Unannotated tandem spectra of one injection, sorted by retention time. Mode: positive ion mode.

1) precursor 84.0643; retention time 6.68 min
56.0502 999
67.0547 43

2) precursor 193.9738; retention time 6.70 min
58.0658 266
107.0494 185
135.0440 999
170.9575 40

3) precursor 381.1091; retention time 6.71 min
171.0628 999
173.0797 314
190.9559 237
243.8380 282

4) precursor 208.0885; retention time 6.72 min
84.9601 999
102.9705 154
125.9862 180
143.9967 233
167.0126 87

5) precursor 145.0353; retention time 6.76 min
62.9297 152
78.9974 48
84.9600 46
97.0079 134
103.9558 43
104.0090 46
121.9662 406
122.0193 999
145.0352 228

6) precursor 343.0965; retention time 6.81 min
56.9655 600
105.0337 283
129.0222 113
131.0378 184
147.0322 120
149.0484 419
163.0752 161
172.0642 76
179.0018 79
197.0119 287
235.0634 143
253.0743 930
271.0845 317
276.0900 173
279.0533 609
297.0638 999
302.0692 331
320.0799 268

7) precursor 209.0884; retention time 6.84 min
56.9655 102
57.0707 57
84.9601 999
85.9635 161
102.9706 135
125.9862 147
143.9965 185
145.0001 100
167.0130 61

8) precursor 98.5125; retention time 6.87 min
56.9655 999

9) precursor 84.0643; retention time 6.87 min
56.0502 999
70.0158 260

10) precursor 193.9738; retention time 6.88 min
58.0658 248
107.0493 182
135.0440 999

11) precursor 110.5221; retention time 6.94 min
56.9655 90
60.0450 47
69.0454 56
72.9376 58
77.9992 140
87.0044 999
88.0046 195
88.0235 92
90.9480 51
96.0096 103
97.0099 129
99.0137 66

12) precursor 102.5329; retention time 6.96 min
56.9655 999
70.0131 128
79.0183 297
88.0235 164

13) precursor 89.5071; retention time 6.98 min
61.0291 186
72.0450 141
72.0814 999

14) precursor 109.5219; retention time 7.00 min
72.9376 44
77.9992 124
86.0068 48
87.0044 999
96.0096 112

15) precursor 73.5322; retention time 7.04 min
52.1879 110
53.2240 105
56.0502 999
56.5543 111
57.0343 488
57.0706 150
60.5873 105
71.5729 131

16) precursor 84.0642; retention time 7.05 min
56.0502 999
71.8901 46

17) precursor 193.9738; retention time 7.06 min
58.0658 262
107.0494 174
135.0440 999

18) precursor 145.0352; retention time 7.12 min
62.9297 309
78.9976 65
97.0079 136
103.9559 122
118.0733 52
121.9662 840
122.0193 999
145.0352 262

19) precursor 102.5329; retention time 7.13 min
56.9655 999
70.0129 101
79.0184 381
88.0235 190

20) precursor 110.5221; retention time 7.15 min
56.9655 83
69.0452 45
72.9376 70
77.9992 113
87.0044 999
88.0045 229
88.0236 95
90.9479 42
96.0097 105
97.0098 115
99.0139 70

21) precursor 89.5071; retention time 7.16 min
61.0291 158
72.0450 53
72.0813 999

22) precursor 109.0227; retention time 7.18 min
56.9655 50
67.0548 285
68.0501 48
74.9981 46
77.0016 77
81.0703 49
86.0067 999
95.0120 76
98.0137 320
109.0227 53

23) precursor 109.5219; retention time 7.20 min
72.9377 44
77.9992 131
87.0044 999
96.0096 105

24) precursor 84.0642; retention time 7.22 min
56.0502 999

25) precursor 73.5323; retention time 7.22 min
52.1729 112
55.0551 121
56.0502 999
57.0342 442
58.5709 98
71.0690 136
71.0722 171

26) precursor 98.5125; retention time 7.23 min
56.9655 999
57.0453 93
70.0657 84

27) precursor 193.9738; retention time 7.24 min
58.0658 233
107.0493 192
135.0439 999

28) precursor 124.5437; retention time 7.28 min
83.0608 999
84.0448 167
84.0560 230
107.0606 287

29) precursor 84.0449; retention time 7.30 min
56.0502 190
84.0448 999

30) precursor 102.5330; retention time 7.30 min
56.9655 999
70.0132 81
79.0184 477
88.0236 163

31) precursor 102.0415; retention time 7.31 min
56.9655 999
70.0131 101
79.0184 416
88.0236 226

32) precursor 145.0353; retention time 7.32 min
62.9297 375
97.0078 70
103.9559 127
121.9662 999
122.0193 736
145.0352 200

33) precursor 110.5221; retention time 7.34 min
56.9654 59
69.0452 48
72.9376 54
77.9992 125
87.0044 999
88.0046 271
88.0234 70
90.9480 60
96.0096 122
97.0098 145
99.0141 71

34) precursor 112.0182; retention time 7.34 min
56.9654 66
70.0657 53
77.0132 273
79.9971 61
86.0185 69
88.0043 41
89.0023 999
97.0097 47
98.0076 629
100.0118 58
100.0295 40
112.0184 99

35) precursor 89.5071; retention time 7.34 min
61.0291 85
70.0656 47
72.0451 113
72.0813 999

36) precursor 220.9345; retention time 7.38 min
57.0706 64
90.9770 999
174.9844 106
180.1226 148
189.1273 82

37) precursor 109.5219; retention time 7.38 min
77.9993 135
87.0044 999
96.0097 105
98.0138 41

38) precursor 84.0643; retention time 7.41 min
56.0502 999

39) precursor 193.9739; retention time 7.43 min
58.0658 280
107.0493 213
135.0440 999

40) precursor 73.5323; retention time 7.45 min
53.0421 101
56.0502 999
57.0342 268
64.4090 109
67.5982 123

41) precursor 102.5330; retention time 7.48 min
56.9655 999
70.0130 124
79.0183 360
88.0236 178

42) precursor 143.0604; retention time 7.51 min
62.9297 355
97.0079 54
103.9560 108
121.9663 999
122.0192 332

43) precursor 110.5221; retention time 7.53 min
56.9654 45
69.0453 50
72.9376 70
77.9992 120
87.0044 999
88.0046 334
88.0235 55
90.9478 47
96.0096 117
97.0099 172
99.0142 64

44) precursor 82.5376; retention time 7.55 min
54.1847 212
55.0549 396
56.0502 214
67.5026 179
70.1595 450
70.1636 999

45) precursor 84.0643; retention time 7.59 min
56.0502 999

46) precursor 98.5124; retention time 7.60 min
56.9655 999
57.0454 173
70.0657 81

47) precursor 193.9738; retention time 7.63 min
58.0658 290
107.0493 187
135.0440 999
170.9577 47

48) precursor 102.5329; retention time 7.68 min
56.9655 999
70.0131 171
79.0184 411
88.0237 188

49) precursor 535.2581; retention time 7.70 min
56.9656 93
83.0496 336
84.9600 866
98.9756 489
116.9862 110
144.9807 454
162.9917 268
171.0328 117
175.0270 182
189.0435 234
199.0273 123
213.0436 392
227.0223 239
241.0385 149
245.0333 258
268.0500 109
271.0482 140
331.0688 999

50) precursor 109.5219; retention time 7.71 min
69.0453 43
77.9991 113
87.0044 999
96.0096 140
98.0138 58

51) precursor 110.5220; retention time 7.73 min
56.9654 62
69.0452 77
72.9376 73
77.9992 128
87.0044 999
88.0046 558
90.9479 51
93.0450 41
96.0096 150
97.0098 269
99.0139 90

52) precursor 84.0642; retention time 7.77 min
56.0502 999
67.0548 54

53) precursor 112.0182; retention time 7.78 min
68.0082 42
70.0659 73
77.0131 181
86.0182 44
88.0045 42
89.0023 999
98.0075 717
112.0180 257

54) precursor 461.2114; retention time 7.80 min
56.9655 187
157.0046 80
158.0125 85
181.0044 83
183.9924 44
224.9960 45
233.0480 54
239.0091 44
270.0433 229
285.0647 126
286.0762 42
288.0537 273
299.0463 233
302.0715 57
317.0574 79
420.1844 760
438.1940 999
461.2109 567

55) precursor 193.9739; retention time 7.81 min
58.0658 263
107.0494 186
135.0440 999

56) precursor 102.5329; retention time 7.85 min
56.9655 999
70.0132 147
79.0183 350
88.0235 142

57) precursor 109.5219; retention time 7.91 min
69.0453 59
72.9376 49
77.9992 130
87.0044 999
96.0097 114
98.0139 97

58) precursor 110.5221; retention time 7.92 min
69.0452 91
69.0705 46
72.9376 55
77.9992 138
87.0044 999
88.0046 822
90.9481 48
96.0095 103
97.0098 430
99.0142 85

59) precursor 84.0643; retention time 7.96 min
55.0551 56
56.0502 999

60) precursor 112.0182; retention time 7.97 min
89.0023 999
98.0075 574
112.0182 255

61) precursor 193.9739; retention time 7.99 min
58.0658 250
107.0494 175
135.0440 999

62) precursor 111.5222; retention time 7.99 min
70.0655 63
88.0046 999
89.0024 440
97.0098 700
98.0075 353
106.0150 48

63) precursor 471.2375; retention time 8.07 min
83.0496 263
107.0494 735
121.0646 43
147.0804 255
149.0596 121
159.0806 65
163.1116 999
309.1309 64
471.2352 632

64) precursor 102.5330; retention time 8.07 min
56.9655 999
70.0131 142
79.0184 380
88.0235 193

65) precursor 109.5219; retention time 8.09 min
67.0548 40
69.0453 102
72.9376 58
77.9991 155
87.0044 999
90.9482 43
96.0096 110
98.0139 124

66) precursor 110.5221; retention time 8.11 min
69.0453 99
72.9377 45
77.9992 126
78.9991 73
87.0044 845
88.0046 999
96.0097 92
97.0098 594
99.0141 58

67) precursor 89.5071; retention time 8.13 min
61.0292 88
72.0450 91
72.0813 999

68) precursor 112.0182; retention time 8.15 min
79.9973 72
88.0046 99
89.0023 999
97.0098 49
98.0076 578
101.0115 58
112.0180 288

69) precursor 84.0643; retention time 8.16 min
56.0502 999

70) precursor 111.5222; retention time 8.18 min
88.0046 999
89.0022 506
97.0099 659
98.0075 372

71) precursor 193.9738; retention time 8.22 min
58.0658 259
107.0495 209
135.0440 999

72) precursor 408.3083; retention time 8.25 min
81.0190 950
94.0268 346
150.0887 91
164.1047 71
178.1199 138
192.1371 116
206.1513 92
221.1750 263
223.0647 50
236.1625 133
250.1773 999
266.1724 246
279.1796 55
317.9535 59
318.0276 64
395.3992 60
406.2942 78

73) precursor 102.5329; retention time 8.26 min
56.9655 999
70.0133 112
79.0184 356
88.0236 190

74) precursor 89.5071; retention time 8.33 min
61.0291 119
72.0451 189
72.0813 999

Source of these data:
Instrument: Q Exactive Plus
Setting: city: Ladera Ranch
Method: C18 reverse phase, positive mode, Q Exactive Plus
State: CA
Extract: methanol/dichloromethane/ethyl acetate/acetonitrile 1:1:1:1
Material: backyard soil
Dataset: Universtiy of Oklahoma USA soils 2019
